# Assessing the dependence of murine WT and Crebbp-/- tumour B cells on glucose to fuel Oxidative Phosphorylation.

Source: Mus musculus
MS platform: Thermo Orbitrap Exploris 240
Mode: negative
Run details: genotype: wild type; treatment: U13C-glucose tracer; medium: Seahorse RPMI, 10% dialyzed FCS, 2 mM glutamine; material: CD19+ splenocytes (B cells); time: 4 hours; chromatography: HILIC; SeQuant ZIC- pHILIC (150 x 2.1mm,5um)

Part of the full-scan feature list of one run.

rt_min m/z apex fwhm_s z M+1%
0.27 165.058 1.2e5 16 - -
0.27 116.035 3.3e4 8 - -
0.28 79.957 8.0e4 6 - -
0.30 73.030 4.8e5 8 - -
0.41 106.041 1.2e5 4 - -
0.45 73.030 4.9e5 10 - -
0.53 73.030 5.0e5 37 - -
0.54 106.041 5.1e5 4 - -
0.54 83.025 1.3e5 6 - -
0.54 91.030 8.3e4 4 - -
0.54 107.036 8.1e4 6 - -
0.54 82.041 6.4e4 6 - -
0.54 110.036 5.3e4 7 - -
0.54 92.025 4.6e4 4 - -
0.59 116.929 2.2e5 26 - -
0.59 194.906 1.6e5 26 - -
0.62 328.016 4.2e4 11 - -
0.64 116.035 3.4e4 21 - -
0.67 79.957 8.7e4 26 - -
0.77 106.041 2.0e5 4 - -
0.78 165.058 1.1e5 19 - -
0.80 76.988 5.4e4 6 - -
0.86 166.057 1.4e5 4 - -
0.86 166.060 4.4e4 11 - -
0.88 166.059 6.1e4 27 - -
0.91 92.025 3.3e4 7 - -
0.93 106.041 3.6e5 3 - -
1.07 106.041 1.1e5 4 - -
1.07 166.051 5.9e4 14 - -
1.17 823.550 1.3e5 7 1 49
1.17 845.534 1.1e5 6 1 43
1.17 841.503 9.7e4 10 1 47
1.17 798.539 7.7e4 5 - -
1.17 856.510 4.5e4 6 - -
1.18 771.519 4.8e5 15 - -
1.18 795.519 2.9e5 14 1 64
1.18 769.503 2.8e5 15 1 49
1.18 793.503 2.8e5 13 1 49
1.18 817.503 2.5e5 16 1 53
1.18 819.519 2.5e5 14 - -
1.18 821.535 2.1e5 12 1 48
1.18 753.539 1.4e5 13 1 46
1.18 843.519 7.7e4 12 1 54
1.18 791.487 4.3e4 5 - -
1.18 727.523 4.2e4 7 - -
1.20 73.030 5.0e5 7 - -
1.20 838.563 4.9e5 7 1 53
1.20 465.304 2.7e5 12 - -
1.20 808.514 2.5e5 10 1 51
1.20 782.498 2.5e5 11 1 61
1.20 416.761 2.4e5 8 2 49
1.20 98.395 2.1e5 8 - -
1.20 869.554 1.9e5 6 1 68
1.20 832.513 1.8e5 6 - -
1.20 745.503 1.4e5 14 - -
1.20 92.726 1.2e5 8 - -
1.20 891.570 9.9e4 9 - -
1.20 881.519 9.6e4 9 1 49
1.20 98.507 9.3e4 7 - -
1.20 90.059 7.6e4 7 - -
1.20 87.393 7.0e4 5 - -
1.20 418.776 6.6e4 5 - -
1.20 92.838 6.3e4 6 - -
1.20 871.533 5.2e4 4 - -
1.20 592.364 5.1e4 6 - -
1.20 848.546 5.0e4 5 - -
1.20 273.127 4.9e4 5 - -
1.21 806.498 4.7e5 10 1 53
1.21 860.528 4.0e5 10 1 38
1.21 226.929 4.0e5 4 - -
1.21 758.498 3.6e5 8 1 37
1.21 760.513 3.4e5 8 1 37
1.21 106.041 3.0e5 3 - -
1.21 861.552 2.4e5 13 1 62
1.21 833.518 2.3e5 11 - -
1.21 437.258 1.9e5 12 - -
1.21 83.025 9.4e4 4 - -
1.21 793.559 7.0e4 5 - -
1.21 393.263 6.5e4 5 - -
1.23 587.385 3.0e5 12 2 106
1.23 784.514 1.8e5 12 1 52
1.23 404.761 1.7e5 9 2 42
1.24 772.528 4.7e5 20 - -
1.24 303.233 1.6e5 11 - -
1.24 736.492 9.2e4 8 - -
1.26 655.422 5.8e5 14 1 48
1.26 763.512 5.0e5 17 - -
1.26 409.227 1.8e5 12 - -
1.26 395.244 1.3e5 15 - -
1.26 85.172 1.1e5 22 - -
1.26 892.571 9.6e4 6 - -
1.27 714.508 4.7e5 18 - -
1.27 421.227 3.2e5 13 - -
1.27 681.296 2.5e5 12 - -
1.27 716.524 2.1e5 18 1 56
1.27 326.234 1.7e5 10 - -
1.27 307.159 1.4e5 10 - -
1.27 841.543 1.1e5 16 - -
1.27 438.261 7.1e4 8 - -
1.29 742.540 5.7e5 17 - -
